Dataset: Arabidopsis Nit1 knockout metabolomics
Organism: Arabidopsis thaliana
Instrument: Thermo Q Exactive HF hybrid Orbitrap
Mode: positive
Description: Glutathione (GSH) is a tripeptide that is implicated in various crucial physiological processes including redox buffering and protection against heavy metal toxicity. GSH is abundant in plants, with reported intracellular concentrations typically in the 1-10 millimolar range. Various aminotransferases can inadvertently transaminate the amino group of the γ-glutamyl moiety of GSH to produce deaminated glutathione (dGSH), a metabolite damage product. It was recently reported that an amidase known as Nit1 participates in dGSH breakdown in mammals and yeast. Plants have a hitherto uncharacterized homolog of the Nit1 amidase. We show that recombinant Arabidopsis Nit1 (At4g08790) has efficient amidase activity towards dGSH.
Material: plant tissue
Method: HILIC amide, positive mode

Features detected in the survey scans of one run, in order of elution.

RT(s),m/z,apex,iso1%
852,74.0965,1.5e6,-
852,61.0399,9.4e5,-
853,83.0605,8.1e5,-
853,118.0863,5.2e5,-
853,88.0758,2.9e6,-
853,74.0965,1.4e6,-
853,102.1278,6.4e5,-
854,118.0652,2.2e6,-
854,92.0370,1.3e6,6
855,77.0389,6.2e5,-
855,214.0992,7.8e5,-
855,107.9669,6.8e5,-
856,163.1330,2.4e6,-
856,74.0966,1.6e6,-
856,61.0399,8.1e5,-
856,83.0605,7.1e5,-
856,102.1279,6.2e5,-
856,60.0447,5.5e5,-
856,107.9669,6.4e5,-
857,92.0370,1.1e6,-
857,102.1279,6.6e5,-
857,88.0758,3.1e6,-
857,163.1330,2.4e6,-
857,73.0649,6.4e5,-
858,158.0272,4.9e6,-
858,77.0389,6.5e5,-
858,73.0649,5.7e5,-
859,118.0653,2.2e6,-
859,113.1074,6.4e5,-
859,60.0447,5.1e5,-
859,92.0370,1.4e6,-
860,118.0653,1.9e6,-
861,107.9669,5.1e5,-
861,61.0399,7.6e5,-
861,88.0758,3.1e6,-
862,118.0653,2.0e6,-
862,101.0795,5.3e5,3
862,163.1330,2.4e6,-
862,118.0654,1.9e6,-
862,88.0759,3.1e6,-
